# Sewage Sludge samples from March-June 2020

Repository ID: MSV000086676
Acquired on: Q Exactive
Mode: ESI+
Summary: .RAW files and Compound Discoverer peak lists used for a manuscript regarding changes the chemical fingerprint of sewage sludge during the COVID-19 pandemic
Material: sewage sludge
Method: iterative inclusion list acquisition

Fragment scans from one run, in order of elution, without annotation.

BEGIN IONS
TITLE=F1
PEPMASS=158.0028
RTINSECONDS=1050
97.008 384
106.992 175
125.003 999
END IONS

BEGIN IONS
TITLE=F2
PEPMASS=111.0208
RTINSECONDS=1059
55.055 101
69.935 75
78.995 537
83.050 85
87.005 120
88.005 429
97.010 999
106.004 72
106.015 273
111.021 792
END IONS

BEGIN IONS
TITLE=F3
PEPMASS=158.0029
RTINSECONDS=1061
97.008 329
106.992 128
125.003 999
END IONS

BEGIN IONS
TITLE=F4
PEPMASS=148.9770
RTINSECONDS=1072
50.014 121
65.040 197
87.087 138
104.917 148
121.029 999
121.039 161
END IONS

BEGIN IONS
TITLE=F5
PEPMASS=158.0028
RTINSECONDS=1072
97.008 366
106.992 163
125.003 999
END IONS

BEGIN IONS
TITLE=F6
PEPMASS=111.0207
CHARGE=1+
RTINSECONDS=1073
51.009 49
55.055 111
78.995 569
83.050 136
88.005 351
97.010 999
106.015 187
111.021 932
END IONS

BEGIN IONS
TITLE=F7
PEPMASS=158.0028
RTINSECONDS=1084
97.008 359
106.992 131
125.003 999
END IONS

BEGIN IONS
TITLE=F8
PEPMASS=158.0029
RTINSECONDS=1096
97.008 301
106.992 186
125.003 999
END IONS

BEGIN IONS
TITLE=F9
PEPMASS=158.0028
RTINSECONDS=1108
97.008 337
106.992 143
125.003 999
END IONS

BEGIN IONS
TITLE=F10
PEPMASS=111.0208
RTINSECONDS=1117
55.055 77
69.935 100
78.995 525
88.005 356
94.056 66
97.010 999
106.015 131
111.021 917
END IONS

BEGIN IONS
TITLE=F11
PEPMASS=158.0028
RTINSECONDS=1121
97.008 346
106.992 136
125.003 999
END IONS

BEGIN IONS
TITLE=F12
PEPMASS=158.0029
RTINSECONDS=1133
92.012 42
97.008 394
106.992 159
125.003 999
END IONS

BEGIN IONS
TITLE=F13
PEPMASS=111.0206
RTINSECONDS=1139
55.019 132
55.055 57
57.936 44
69.071 66
70.025 41
75.873 44
78.995 413
87.005 49
88.005 388
92.010 69
97.010 999
106.004 59
106.015 110
111.021 477
END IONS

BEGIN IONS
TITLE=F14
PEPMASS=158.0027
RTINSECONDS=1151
97.008 341
106.992 134
125.003 999
END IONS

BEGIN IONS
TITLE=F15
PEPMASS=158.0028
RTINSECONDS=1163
97.008 394
106.992 137
125.003 999
END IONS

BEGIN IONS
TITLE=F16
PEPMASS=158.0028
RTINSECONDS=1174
97.008 350
106.993 117
125.003 999
END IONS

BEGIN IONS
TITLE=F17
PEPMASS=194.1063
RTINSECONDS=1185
56.966 160
58.066 133
94.062 123
135.044 999
149.060 359
157.116 126
167.069 145
167.969 243
188.925 332
END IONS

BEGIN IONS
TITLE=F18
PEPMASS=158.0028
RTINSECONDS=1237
81.010 43
97.008 364
106.993 173
125.003 999
158.004 44
END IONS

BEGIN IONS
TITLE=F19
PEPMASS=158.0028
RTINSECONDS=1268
97.008 365
106.992 143
125.003 999
END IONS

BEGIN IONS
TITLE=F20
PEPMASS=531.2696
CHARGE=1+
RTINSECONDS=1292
59.030 63
59.904 43
126.842 60
241.131 53
251.080 258
262.085 67
278.105 152
306.316 58
351.274 56
384.168 339
397.178 61
531.269 999
END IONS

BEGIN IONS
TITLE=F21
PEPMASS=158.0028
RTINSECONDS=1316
97.008 301
106.992 83
112.933 43
125.003 999
END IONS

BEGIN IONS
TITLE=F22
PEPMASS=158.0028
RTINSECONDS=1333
97.008 342
106.992 115
125.003 999
END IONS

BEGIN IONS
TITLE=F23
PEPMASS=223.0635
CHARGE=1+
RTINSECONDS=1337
53.941 93
54.045 76
56.939 75
91.058 100
166.872 97
192.980 103
197.885 99
223.064 999
END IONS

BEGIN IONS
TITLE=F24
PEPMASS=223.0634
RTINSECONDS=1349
62.090 303
70.163 274
74.872 320
132.554 360
138.759 351
150.601 330
170.605 310
170.662 329
183.575 355
223.064 999
END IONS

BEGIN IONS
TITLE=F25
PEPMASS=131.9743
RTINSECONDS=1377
55.935 144
62.930 443
86.097 999
88.005 101
90.904 836
96.977 109
97.010 207
99.004 220
100.025 141
106.015 98
117.058 121
121.966 317
122.019 636
126.924 164
END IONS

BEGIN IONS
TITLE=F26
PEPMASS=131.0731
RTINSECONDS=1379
71.930 144
87.005 93
88.005 73
89.907 34
92.012 42
93.037 36
94.007 29
96.010 41
97.010 289
107.951 123
115.964 46
125.961 428
131.073 999
END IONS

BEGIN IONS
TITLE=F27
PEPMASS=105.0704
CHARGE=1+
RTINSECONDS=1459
73.914 47
79.055 130
95.050 124
103.055 67
105.070 999
END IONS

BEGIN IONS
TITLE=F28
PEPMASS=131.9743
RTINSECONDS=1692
62.930 375
86.097 699
88.005 310
90.904 841
97.010 999
98.008 403
99.004 213
106.015 164
107.013 161
115.965 149
118.035 153
121.966 405
122.019 259
126.925 254
END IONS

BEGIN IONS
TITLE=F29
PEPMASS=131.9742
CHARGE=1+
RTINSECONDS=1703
62.930 414
86.097 561
88.005 317
89.003 190
90.904 751
97.010 999
98.008 399
99.004 130
106.015 182
108.914 156
115.964 178
121.966 400
122.019 271
126.924 261
END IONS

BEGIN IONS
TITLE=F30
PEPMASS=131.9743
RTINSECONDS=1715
62.930 348
86.097 733
88.005 330
90.904 999
97.010 982
98.008 322
100.025 122
106.015 205
108.914 159
115.964 190
118.035 117
121.966 365
122.019 218
126.924 282
END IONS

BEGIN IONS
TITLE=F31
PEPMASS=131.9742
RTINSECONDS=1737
62.930 277
86.097 478
88.005 267
90.904 860
97.010 999
98.007 413
99.004 115
100.025 128
106.015 250
108.914 166
115.964 132
121.966 265
122.019 209
126.925 308
END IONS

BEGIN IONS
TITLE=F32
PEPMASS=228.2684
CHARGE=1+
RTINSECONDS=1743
57.071 170
57.083 43
71.086 150
85.102 99
228.268 999
END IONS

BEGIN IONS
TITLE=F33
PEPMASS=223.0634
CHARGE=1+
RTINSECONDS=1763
75.831 276
91.257 247
123.885 273
126.314 304
135.513 290
138.650 254
145.064 264
198.440 279
223.063 999
END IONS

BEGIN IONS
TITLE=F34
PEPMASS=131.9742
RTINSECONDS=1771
62.930 419
86.097 838
88.005 327
90.904 999
97.010 660
98.008 404
99.004 124
100.025 119
106.015 128
108.914 183
118.035 126
121.966 450
122.019 280
126.924 416
END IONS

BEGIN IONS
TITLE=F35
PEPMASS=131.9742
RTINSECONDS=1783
62.930 161
86.097 273
88.005 153
90.904 999
97.010 297
98.008 162
100.024 58
106.015 72
108.914 197
115.964 43
121.966 203
122.020 56
126.924 266
END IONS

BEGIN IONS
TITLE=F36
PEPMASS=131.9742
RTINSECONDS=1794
62.930 312
86.097 426
88.005 203
90.904 999
92.012 137
97.010 534
98.008 254
100.025 115
108.914 214
115.964 94
118.035 92
121.966 419
122.019 173
126.924 393
END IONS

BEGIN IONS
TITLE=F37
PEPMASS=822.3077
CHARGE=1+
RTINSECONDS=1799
87.045 82
89.060 999
133.085 386
177.112 99
298.922 78
301.043 83
391.035 898
391.850 71
409.045 92
435.062 210
479.088 180
654.890 79
805.282 337
822.310 384
END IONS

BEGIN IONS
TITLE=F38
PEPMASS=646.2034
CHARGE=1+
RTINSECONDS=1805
89.060 937
92.007 52
92.012 145
133.086 397
140.939 53
177.112 83
391.035 999
409.043 84
435.061 174
453.074 61
479.086 94
546.852 63
629.177 730
646.204 83
END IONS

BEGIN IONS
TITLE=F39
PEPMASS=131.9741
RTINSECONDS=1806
62.930 348
86.097 588
88.005 299
89.002 169
90.904 999
97.010 793
98.007 386
99.004 124
106.015 186
108.914 183
115.964 163
121.966 414
122.019 191
126.924 275
END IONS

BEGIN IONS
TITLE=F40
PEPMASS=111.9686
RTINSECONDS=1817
70.943 364
88.005 71
88.953 445
89.002 301
97.010 118
98.008 999
106.963 392
107.001 64
107.013 205
111.969 71
END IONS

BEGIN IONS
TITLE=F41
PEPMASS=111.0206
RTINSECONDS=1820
78.995 97
87.005 83
88.005 444
97.010 999
106.015 193
111.021 168
END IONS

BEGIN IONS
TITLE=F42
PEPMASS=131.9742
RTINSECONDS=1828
62.930 249
86.097 368
88.005 319
89.002 147
90.904 839
97.010 999
98.008 469
100.025 77
106.015 185
108.914 122
115.964 130
121.966 258
122.019 103
126.925 222
END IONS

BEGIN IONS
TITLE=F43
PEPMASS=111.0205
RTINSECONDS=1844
78.995 77
87.005 67
88.005 452
97.010 999
106.015 172
111.021 139
END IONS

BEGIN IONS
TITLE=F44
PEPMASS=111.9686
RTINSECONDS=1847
70.943 303
88.005 54
88.953 406
89.003 347
97.010 98
98.008 999
106.963 397
107.001 65
107.013 234
111.969 66
END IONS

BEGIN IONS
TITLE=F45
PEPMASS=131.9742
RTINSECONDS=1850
62.930 234
86.097 335
88.005 321
89.003 140
90.904 872
97.010 999
98.008 399
106.015 223
107.013 83
108.914 171
115.964 148
121.966 230
122.020 74
126.924 215
END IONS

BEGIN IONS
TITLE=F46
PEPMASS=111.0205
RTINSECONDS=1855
78.995 110
87.005 67
88.005 411
96.010 52
97.010 999
106.015 207
111.021 129
END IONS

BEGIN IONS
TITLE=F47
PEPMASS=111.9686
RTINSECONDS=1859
70.943 302
88.005 45
88.953 449
89.002 350
97.010 76
98.008 999
106.963 323
107.013 240
111.969 79
END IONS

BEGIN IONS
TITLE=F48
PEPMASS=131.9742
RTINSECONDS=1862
62.930 250
86.097 422
88.005 304
89.003 133
90.904 778
97.010 999
98.008 479
106.015 231
107.013 145
108.914 157
115.964 163
121.966 271
122.019 74
126.925 203
END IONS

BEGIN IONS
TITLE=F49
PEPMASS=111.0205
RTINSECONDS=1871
78.995 86
87.005 84
88.005 439
97.010 999
106.015 249
111.021 109
END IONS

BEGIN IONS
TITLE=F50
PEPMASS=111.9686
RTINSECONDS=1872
70.943 325
88.953 447
89.003 415
97.010 89
98.008 999
106.963 321
107.013 150
111.968 51
END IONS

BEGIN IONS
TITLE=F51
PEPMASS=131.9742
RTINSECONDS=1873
62.930 241
86.097 314
88.005 308
89.003 151
90.904 670
97.010 999
98.008 484
106.015 251
107.013 203
108.914 109
115.964 140
121.966 307
122.019 64
126.925 201
END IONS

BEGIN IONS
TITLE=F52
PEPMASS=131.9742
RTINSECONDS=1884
62.930 224
86.097 295
88.005 264
89.003 119
90.904 624
97.010 999
98.008 428
106.015 252
107.013 82
108.914 121
115.964 150
118.035 72
121.966 235
126.925 179
END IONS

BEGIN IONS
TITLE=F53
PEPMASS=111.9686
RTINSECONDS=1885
70.943 271
88.005 58
88.953 385
89.002 393
97.010 67
98.008 999
106.963 312
107.013 176
111.968 75
END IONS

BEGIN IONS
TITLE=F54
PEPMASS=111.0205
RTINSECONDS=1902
78.995 72
87.005 76
88.005 448
97.010 999
106.015 219
111.021 123
END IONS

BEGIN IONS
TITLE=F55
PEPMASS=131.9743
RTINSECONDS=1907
62.930 247
86.097 358
88.005 337
89.002 200
90.904 767
97.010 999
98.008 477
106.015 256
107.013 160
108.914 132
115.964 185
117.960 82
121.966 251
126.925 198
END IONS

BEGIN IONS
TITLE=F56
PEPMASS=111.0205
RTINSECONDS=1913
78.995 60
87.005 82
88.005 436
97.010 999
106.015 238
111.021 104
END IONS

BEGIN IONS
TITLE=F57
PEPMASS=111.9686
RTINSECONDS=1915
70.943 369
88.953 421
89.002 370
97.010 95
98.008 999
106.963 345
107.013 279
111.969 64
END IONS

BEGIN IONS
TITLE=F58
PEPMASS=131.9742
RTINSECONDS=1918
62.930 189
86.097 273
88.005 289
89.002 159
90.904 587
97.010 999
98.008 364
100.025 56
106.015 244
107.013 90
108.914 100
115.964 160
121.966 184
126.924 135
END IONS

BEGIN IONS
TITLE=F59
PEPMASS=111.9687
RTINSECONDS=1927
70.943 309
88.005 70
88.953 406
89.002 392
92.012 46
97.010 73
98.008 999
106.963 333
107.013 165
111.969 64
END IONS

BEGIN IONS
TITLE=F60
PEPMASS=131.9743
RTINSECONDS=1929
62.930 256
86.097 383
88.005 383
89.003 113
90.904 586
97.010 999
98.008 484
106.015 316
107.013 140
108.914 140
115.964 204
117.960 91
121.966 297
126.924 183
END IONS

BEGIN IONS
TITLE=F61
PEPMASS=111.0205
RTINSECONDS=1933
78.995 72
87.005 65
88.005 430
97.010 999
106.015 214
111.021 102
END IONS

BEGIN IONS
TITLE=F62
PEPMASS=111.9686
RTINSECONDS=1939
70.942 207
88.953 325
89.002 302
97.010 54
98.008 999
106.963 281
107.013 177
111.969 60
END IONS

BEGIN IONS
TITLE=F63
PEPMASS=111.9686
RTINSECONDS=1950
70.943 274
88.005 53
88.953 420
89.003 489
97.010 90
98.008 999
106.963 343
107.013 241
111.969 55
END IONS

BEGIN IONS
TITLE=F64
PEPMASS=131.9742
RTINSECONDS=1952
62.930 235
86.097 441
88.005 448
89.003 159
90.904 999
97.010 973
98.008 412
106.015 156
107.013 125
108.914 199
115.964 130
117.960 73
121.966 325
126.924 324
END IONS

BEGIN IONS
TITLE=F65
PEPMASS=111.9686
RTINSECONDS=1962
70.943 264
88.953 340
89.002 412
97.010 62
98.008 999
106.963 278
107.013 258
111.969 67
END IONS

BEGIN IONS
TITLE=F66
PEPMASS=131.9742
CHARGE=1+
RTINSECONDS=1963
62.930 223
86.097 291
88.005 350
89.002 111
90.904 572
97.010 999
98.008 429
106.015 267
107.013 81
108.914 107
115.964 126
117.960 74
121.966 251
126.924 151
END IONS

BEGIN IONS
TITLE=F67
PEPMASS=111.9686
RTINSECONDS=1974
70.943 292
88.005 62
88.953 372
89.002 432
97.010 126
98.008 999
106.963 326
107.013 216
111.969 48
END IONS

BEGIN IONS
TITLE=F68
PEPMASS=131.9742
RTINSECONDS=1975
62.930 186
86.097 253
88.005 309
89.002 157
90.904 487
97.010 999
98.008 440
106.015 265
107.013 82
108.914 85
115.964 161
117.960 69
121.966 230
126.925 155
END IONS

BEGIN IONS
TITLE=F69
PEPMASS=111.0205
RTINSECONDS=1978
78.995 48
87.005 70
88.005 414
97.010 999
106.015 209
111.021 76
END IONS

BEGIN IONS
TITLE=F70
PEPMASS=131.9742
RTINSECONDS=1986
62.930 436
86.097 655
88.005 480
89.003 188
90.904 798
97.010 999
98.008 585
100.024 91
106.015 227
108.914 220
115.965 204
118.035 82
121.966 576
126.924 327
END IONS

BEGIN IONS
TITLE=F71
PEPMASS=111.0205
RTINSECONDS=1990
69.071 46
78.995 69
87.005 50
88.005 418
97.010 999
106.015 205
111.021 101
END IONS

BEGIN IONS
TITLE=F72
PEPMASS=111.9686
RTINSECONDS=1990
70.943 262
88.953 338
89.002 488
97.010 133
98.008 999
106.963 262
107.013 226
111.969 48
END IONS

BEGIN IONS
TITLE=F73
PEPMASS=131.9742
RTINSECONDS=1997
62.930 144
86.097 220
88.005 369
89.002 147
90.904 513
97.010 999
98.008 394
106.015 263
107.013 62
108.914 106
115.964 163
117.960 73
121.966 204
126.924 167
END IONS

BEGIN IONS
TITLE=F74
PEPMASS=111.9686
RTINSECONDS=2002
70.943 230
88.953 337
89.002 352
97.010 97
98.008 999
106.963 249
107.013 194
111.968 54
END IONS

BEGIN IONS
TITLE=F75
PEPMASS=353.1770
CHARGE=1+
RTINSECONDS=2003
67.055 52
76.003 52
76.888 58
144.993 57
148.990 58
153.094 52
175.215 53
189.788 51
236.228 49
269.085 65
331.133 128
333.150 353
335.166 999
353.177 443
END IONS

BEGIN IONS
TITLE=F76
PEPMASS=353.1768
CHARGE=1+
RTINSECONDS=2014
237.058 53
255.067 145
283.114 44
331.134 85
333.151 243
335.166 999
351.161 49
353.177 581
END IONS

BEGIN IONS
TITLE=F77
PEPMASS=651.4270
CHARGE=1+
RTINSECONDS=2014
237.057 41
255.068 89
333.151 128
335.166 999
353.177 859
371.188 56
END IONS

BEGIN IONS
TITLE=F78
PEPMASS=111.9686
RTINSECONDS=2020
70.943 230
88.953 342
89.003 473
97.010 110
98.008 999
106.963 257
107.013 196
111.969 42
END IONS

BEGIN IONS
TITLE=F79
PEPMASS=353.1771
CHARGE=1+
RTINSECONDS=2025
255.068 44
331.134 87
333.151 219
335.166 999
351.163 66
353.177 817
END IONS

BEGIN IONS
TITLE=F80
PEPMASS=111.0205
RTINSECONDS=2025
55.055 67
69.071 203
78.995 62
87.005 80
88.005 407
97.010 999
106.015 219
111.021 85
END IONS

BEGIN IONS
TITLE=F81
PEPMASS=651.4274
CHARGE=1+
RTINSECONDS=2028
259.063 42
331.136 44
333.151 129
335.167 734
336.171 49
353.177 999
END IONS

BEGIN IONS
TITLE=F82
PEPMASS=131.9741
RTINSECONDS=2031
62.930 425
86.097 537
88.005 434
89.002 204
90.904 221
97.010 999
98.008 393
100.025 94
106.015 169
115.964 168
116.972 72
117.960 79
121.966 457
131.974 80
END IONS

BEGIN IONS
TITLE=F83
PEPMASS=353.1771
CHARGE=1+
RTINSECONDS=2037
90.948 54
92.009 42
92.014 43
233.081 719
259.063 49
281.099 41
331.134 78
333.149 195
335.166 999
351.159 49
353.177 804
END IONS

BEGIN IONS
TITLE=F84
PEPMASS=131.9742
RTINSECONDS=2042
62.930 208
86.097 255
88.005 325
89.003 120
90.904 313
97.010 999
98.008 419
106.015 231
107.013 78
108.914 70
115.964 160
116.972 57
121.966 223
126.924 94
END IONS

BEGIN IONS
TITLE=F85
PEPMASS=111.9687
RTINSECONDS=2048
70.943 229
88.005 60
88.953 271
89.003 403
97.010 124
98.008 999
106.963 279
107.013 184
111.969 67
END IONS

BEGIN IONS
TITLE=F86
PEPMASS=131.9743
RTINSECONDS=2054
62.930 170
79.000 54
86.097 244
88.005 325
89.003 174
90.904 527
97.010 999
98.008 497
106.015 252
107.013 127
108.914 90
115.964 170
121.966 226
126.924 145
END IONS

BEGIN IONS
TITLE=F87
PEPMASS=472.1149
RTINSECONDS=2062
161.064 64
174.072 46
183.078 38
207.055 84
236.151 37
251.080 102
277.096 59
472.114 999
END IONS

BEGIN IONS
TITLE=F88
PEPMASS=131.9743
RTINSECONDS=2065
62.930 178
86.097 242
88.005 316
89.003 148
90.904 281
97.010 999
98.008 421
106.015 214
107.013 80
108.914 57
115.964 127
117.960 52
121.966 212
126.925 67
END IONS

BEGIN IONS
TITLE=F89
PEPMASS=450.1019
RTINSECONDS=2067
50.011 50
71.087 53
72.090 43
72.936 41
161.065 72
196.086 49
207.054 98
251.081 76
367.928 49
422.137 105
427.142 130
438.484 45
445.153 102
450.102 999
END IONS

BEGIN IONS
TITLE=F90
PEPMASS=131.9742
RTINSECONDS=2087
62.930 222
86.097 261
88.005 393
89.002 205
90.904 198
97.010 999
98.008 493
106.015 293
107.013 137
108.914 46
115.964 181
117.960 82
121.966 186
126.924 55
END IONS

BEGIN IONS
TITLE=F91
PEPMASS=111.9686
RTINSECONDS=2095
70.943 163
88.005 49
88.953 212
89.002 382
97.010 96
98.008 999
106.963 203
107.013 172
END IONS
